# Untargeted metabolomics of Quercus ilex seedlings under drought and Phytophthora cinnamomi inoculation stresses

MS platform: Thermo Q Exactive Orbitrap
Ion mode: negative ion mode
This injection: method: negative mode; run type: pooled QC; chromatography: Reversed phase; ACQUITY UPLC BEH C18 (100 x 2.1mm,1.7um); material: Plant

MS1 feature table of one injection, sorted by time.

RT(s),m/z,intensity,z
50,605.1925,6.5e6,1
50,355.0300,1.6e6,1
50,371.1188,1.1e6,1
50,191.0103,9.3e5,-
50,703.1690,8.5e5,-
50,167.0208,7.8e5,-
50,381.1029,8.2e5,-
50,365.0847,8.2e5,-
50,311.0979,7.6e5,-
51,113.9886,6.6e6,-
51,313.1136,3.5e6,1
51,159.0296,2.6e6,1
51,147.0297,3.4e6,-
52,112.9815,2.0e6,-
52,171.0408,8.3e5,-
52,203.0195,6.9e6,1
52,172.0613,3.6e6,1
52,283.1030,1.2e6,-
52,673.0886,8.9e5,1
52,87.0085,2.8e6,1
52,365.1080,8.0e5,-
52,289.9363,5.2e6,-
52,259.0067,1.2e6,-
52,85.0292,8.8e5,-
52,216.0509,7.4e5,-
53,310.9780,2.7e6,1
53,341.9073,1.8e6,-
53,405.0280,1.5e6,1
53,435.9574,1.1e6,1
53,361.0578,9.1e5,-
53,200.0560,7.4e5,-
54,133.0504,2.8e6,-
54,133.0140,4.4e6,-
54,143.0347,1.8e6,1
54,113.0241,1.5e6,-
54,259.0219,1.0e6,-
54,84.9430,8.9e5,-
54,197.0219,8.1e5,-
54,169.0252,7.8e5,-
54,91.0035,7.5e6,-
54,126.9357,5.7e6,1
54,275.0381,3.6e6,1
54,290.0877,1.3e6,-
54,82.9459,1.2e6,-
55,325.1134,1.1e6,1
55,113.9887,6.7e6,-
55,78.9589,3.6e6,-
55,133.0504,3.1e6,1
55,343.0663,5.0e6,1
55,349.0534,2.2e6,1
55,441.0439,1.0e6,1
56,204.0873,1.3e6,-
56,171.0296,7.5e5,-
56,168.0663,2.9e6,1
56,196.0224,2.6e6,1
56,226.0118,6.1e6,1
56,129.0384,4.1e6,1
56,160.0612,2.5e6,1
57,247.9937,2.0e6,1
57,268.0434,8.9e5,-
57,91.0035,7.1e6,-
58,305.0661,1.7e6,1
58,112.9813,1.7e6,-
58,217.0349,1.6e6,-
59,173.0816,1.9e6,1
59,188.0562,7.6e5,-
60,330.1189,9.3e5,1
60,91.0035,7.0e6,-
60,243.0618,3.0e6,1
60,289.0674,2.2e6,1
60,341.0384,1.4e6,-
60,361.0770,9.6e5,1
61,457.0513,1.2e6,2
61,130.0507,1.4e6,-
61,616.0515,2.4e6,2
62,187.0246,4.8e6,1
62,248.0536,8.7e5,-
62,91.0035,5.6e6,-
62,180.0664,3.8e6,-
62,147.0297,1.8e6,-
62,133.0140,2.4e6,-
63,236.9778,2.3e6,-
63,214.9960,1.9e6,-
63,185.0062,1.3e6,-
63,73.0293,1.0e6,-
63,257.0275,8.6e5,-
63,261.9413,7.8e5,-
63,175.0245,1.6e6,-
64,319.0665,8.8e5,-
64,133.0140,2.5e6,-
65,78.9589,3.7e6,-
65,147.0297,2.1e6,-
65,89.0243,1.9e6,-
65,142.0507,2.1e6,-
65,581.0370,2.0e6,2
65,112.9818,1.8e6,-
66,78.9589,3.8e6,-
66,543.0398,1.0e6,2
66,327.0353,1.1e6,1
66,317.0873,8.8e5,1
66,353.1084,7.4e5,-
66,633.0724,1.9e6,1
66,147.0297,2.3e6,1
66,89.0243,2.1e6,-
67,91.0035,7.0e6,-
67,331.0666,6.5e6,1
67,429.0438,1.1e6,1
67,185.0088,1.4e6,1
68,125.0241,2.8e6,-
68,112.9821,1.7e6,-
68,113.9886,5.8e6,-
68,96.9600,2.6e6,-
69,112.9815,1.7e6,-
69,609.1242,1.1e6,1
70,563.1609,1.7e6,1
70,133.0140,2.1e6,-
71,694.0618,2.0e6,2
71,737.2346,9.1e5,1
72,549.0226,1.9e6,2
72,561.0213,1.6e6,2
72,599.0190,1.1e6,2
73,170.9932,1.1e6,-
73,91.0035,7.8e6,-
73,123.0085,1.8e6,-
74,266.9908,5.1e6,1
74,125.0242,3.9e6,1
74,166.9983,2.5e6,1
74,339.0351,2.3e6,1
74,147.0660,1.9e6,-
74,313.9363,8.6e5,-
74,288.9727,7.9e5,-
74,645.1875,3.2e6,1
74,113.5547,7.6e5,-
74,466.0276,6.3e6,2
75,78.9589,3.4e6,-
75,112.9819,1.8e6,-
75,515.0159,9.0e5,2
75,329.0873,3.1e6,1
75,205.0350,2.2e6,1
75,112.9814,1.7e6,-
75,359.0615,9.8e5,1
76,78.9589,3.4e6,-
76,133.0504,7.7e6,1
76,200.0562,5.9e6,1
76,113.9887,5.5e6,-
76,298.0328,9.1e5,-
77,685.0566,1.6e6,-
77,746.0441,1.3e6,2
77,735.0529,6.7e6,2
77,697.0555,2.6e6,2
77,76.2321,1.2e6,-
77,735.5225,8.8e5,2
77,76.2315,8.4e5,-
78,664.0692,2.6e6,2
78,685.5583,1.1e6,-
79,295.1029,5.9e6,1
79,637.0568,1.2e6,2
80,773.0910,1.2e6,2
80,393.0800,1.0e6,1
80,78.9589,3.9e6,-
80,165.0554,9.1e5,-
81,113.9886,5.9e6,-
81,391.0302,5.0e6,2
81,745.1800,1.9e6,1
81,89.0243,1.7e6,1
81,112.9815,1.6e6,-
81,282.0840,1.3e6,1
81,87.0086,1.2e6,-
81,783.0677,7.6e6,1
81,881.0443,9.0e5,1
81,147.0661,2.0e6,1
82,78.9589,3.9e6,-
83,182.0457,3.0e6,1
83,602.0617,1.5e6,2
83,535.0615,7.9e5,2
84,523.0431,8.8e5,2
84,685.1822,8.0e5,1
84,78.9589,4.1e6,-
84,112.9817,2.0e6,-
84,89.0243,1.7e6,-
85,609.1242,1.5e6,1
85,113.9886,5.9e6,-
86,441.0437,7.7e6,1
86,457.0595,2.4e6,1
86,341.0507,1.8e6,1
86,365.0481,1.1e6,1
86,463.0256,9.1e5,1
86,377.0720,1.3e6,1
87,186.0769,2.8e6,1
87,112.9821,2.1e6,-
87,112.9818,2.0e6,-
87,113.9886,5.9e6,-
88,407.0433,7.8e5,2
88,89.0243,1.6e6,-
89,201.0402,5.0e6,1
89,96.9600,2.5e6,-
89,89.0243,1.6e6,-
90,205.0350,1.8e6,1
90,112.9821,1.8e6,-
90,235.0456,7.4e5,1
90,473.1062,8.2e5,1
91,421.1346,2.6e6,1
91,881.1923,1.2e6,1
92,113.9886,5.8e6,-
92,89.0243,1.7e6,-
92,112.9820,1.6e6,-
93,91.0035,7.9e6,-
93,933.0627,4.4e6,1
93,477.0187,2.9e6,2
93,515.0158,2.8e6,2
93,526.0067,1.9e6,2
93,465.0197,1.6e6,2
93,538.4886,1.3e6,2
93,933.5640,7.4e5,1
93,633.0723,1.6e6,1
94,113.9886,6.1e6,-
95,550.0304,1.2e6,2
95,265.0925,4.0e6,1
96,331.0665,1.9e6,1
96,89.0243,1.7e6,-
96,78.9589,4.2e6,-
96,297.1185,9.3e5,-
96,645.1875,1.9e6,1
96,347.0977,1.9e6,1
97,147.0660,1.3e6,-
98,112.9816,2.1e6,-
98,131.0347,9.7e5,-
98,78.9589,4.5e6,-
98,96.9722,1.0e6,-
100,89.0243,1.6e6,-
100,315.0717,1.0e6,1
100,173.0452,1.1e6,-
101,309.1186,1.0e6,1
101,391.0302,6.2e6,2
101,536.0693,5.1e6,2
101,881.0443,1.5e6,1
102,147.0660,1.6e6,-
103,89.0243,1.5e6,-
104,411.0232,1.8e6,-
105,113.9886,6.2e6,-
105,78.9589,4.1e6,-
105,89.0243,1.7e6,-
105,325.1066,9.7e5,1
105,91.0035,8.2e6,-
105,116.9068,1.0e6,-
105,118.9039,9.9e5,-
106,164.0351,1.0e6,-
106,112.9894,1.7e6,-
107,401.1082,2.1e6,1
107,123.0449,1.1e6,1
107,451.1451,8.2e5,-
108,113.9886,6.0e6,-
108,78.9589,4.1e6,-
108,205.0350,1.4e6,1
108,167.0347,2.2e6,1
109,123.0449,1.2e6,-
109,865.1974,3.6e6,-
110,89.0243,1.6e6,-
110,75.0086,8.5e5,-
111,593.1292,5.5e6,1
111,866.2007,1.8e6,1
111,278.0276,8.4e5,1
111,89.0243,1.5e6,-
112,78.9589,4.6e6,-
113,331.0665,7.9e5,1
114,421.1346,2.2e6,-
114,532.0484,1.7e6,-
115,113.9886,6.0e6,-
115,96.9600,2.6e6,-
115,147.0660,1.1e6,-
116,532.5501,8.0e5,2
117,173.0816,8.3e5,1
117,78.9589,4.8e6,-
117,89.0243,1.4e6,-
119,78.9589,4.5e6,-
119,441.0438,2.7e6,1
119,457.0593,8.9e5,1
120,576.0524,2.0e6,2
120,112.9812,1.7e6,-
120,538.0549,9.4e5,2
120,381.1296,7.6e5,1
121,78.9589,4.2e6,-
122,117.0555,4.6e6,-
122,78.9589,4.5e6,-
122,112.9895,2.0e6,-
123,113.9886,5.7e6,-
124,112.9815,2.1e6,1
124,78.9589,4.6e6,-
125,89.0243,1.5e6,-
125,87.0086,1.0e6,-
126,198.9361,3.2e6,-
128,87.0086,9.3e5,-
128,78.9589,4.7e6,-
128,96.9600,2.5e6,-
128,112.9814,1.8e6,-
128,89.0243,1.4e6,-
128,75.0086,8.1e5,-
130,87.0086,8.5e5,-
130,78.9589,4.4e6,-
132,113.9886,5.9e6,-
132,75.0086,8.1e5,-
134,96.9602,2.1e6,-
137,142.9748,2.1e6,-
137,89.0243,1.4e6,1
137,78.9589,4.8e6,-
138,87.0086,8.7e5,-
138,78.9589,4.7e6,-
138,176.9357,3.7e6,-
138,196.8942,2.0e6,-
139,314.9048,1.3e6,-
140,87.0086,9.4e5,-
140,75.0086,7.5e5,-
141,78.9589,4.5e6,-
141,89.0243,1.5e6,-
141,204.9019,1.3e6,-
143,87.0086,9.5e5,-
143,75.0086,7.8e5,-
145,78.9589,4.6e6,-
145,89.0243,1.4e6,-
145,78.9589,4.2e6,-
147,89.0243,1.4e6,1
147,75.0086,8.3e5,-
148,691.1057,1.1e6,-
148,134.8649,9.1e5,-
150,343.0395,1.1e6,-
150,87.0086,8.8e5,-
150,78.9589,4.5e6,-
151,419.0589,7.0e6,1
151,403.0430,5.7e6,-
151,303.0505,2.6e6,-
151,341.0426,3.4e6,1
152,373.0533,1.1e6,-
152,404.0464,1.0e6,1
152,75.0086,8.0e5,-
152,153.0191,3.1e6,1
153,89.0243,1.4e6,-
153,112.9895,1.8e6,-
156,131.0347,9.4e5,-
156,78.9589,4.8e6,-
157,89.0243,1.4e6,-
157,78.9589,4.7e6,-
158,87.0086,9.2e5,-
158,190.9282,2.0e6,-
160,216.9280,4.1e6,-
160,117.9285,9.6e5,-
161,207.9309,4.4e6,-
161,78.9589,4.3e6,-
161,241.8917,4.0e6,-
161,146.9383,1.1e6,-
162,89.0243,1.5e6,-
163,91.0035,8.4e6,-
163,164.9567,7.5e6,-
163,421.1346,3.2e6,-
164,473.1060,9.7e5,-
164,132.9461,7.6e5,-
164,89.0243,1.4e6,-
164,309.8789,8.5e5,-
164,75.0086,7.8e5,-
165,78.9589,4.6e6,-
166,248.9600,1.1e6,1
167,226.9781,5.4e6,1
167,89.0243,1.4e6,-
167,154.9280,1.3e6,-
167,232.9440,1.0e6,-
167,75.0086,8.2e5,-
167,235.9257,6.1e6,1
167,87.0086,9.9e5,-
167,145.9305,1.1e6,-
170,132.8676,1.8e6,-
170,75.0086,8.3e5,-
170,173.0816,2.7e6,1
170,87.0086,1.0e6,-
171,96.9602,1.6e6,-
172,112.9896,2.0e6,-
173,295.1028,5.4e6,1
173,393.0799,8.0e5,1
173,691.1059,2.4e6,1
173,78.9589,3.4e6,-
173,89.0243,1.4e6,-
173,591.1136,1.3e6,-
174,483.0774,1.2e6,1
174,303.0505,1.2e6,1
175,154.9280,7.9e5,-
176,279.1081,2.7e6,1
176,680.1006,1.8e6,2
176,309.1186,1.2e6,1
177,78.9589,3.3e6,-
177,315.0718,3.2e6,1
177,782.0596,1.1e6,2
178,174.9558,1.5e6,-
178,535.0616,7.9e5,2
178,585.0579,1.1e6,2
178,547.0604,9.0e5,2
179,113.9886,6.3e6,-
179,261.0070,9.9e5,1
180,423.0331,2.9e6,1
180,439.0488,2.2e6,1
180,323.0404,7.4e5,1
180,78.9589,3.0e6,-
181,197.0453,9.9e5,1
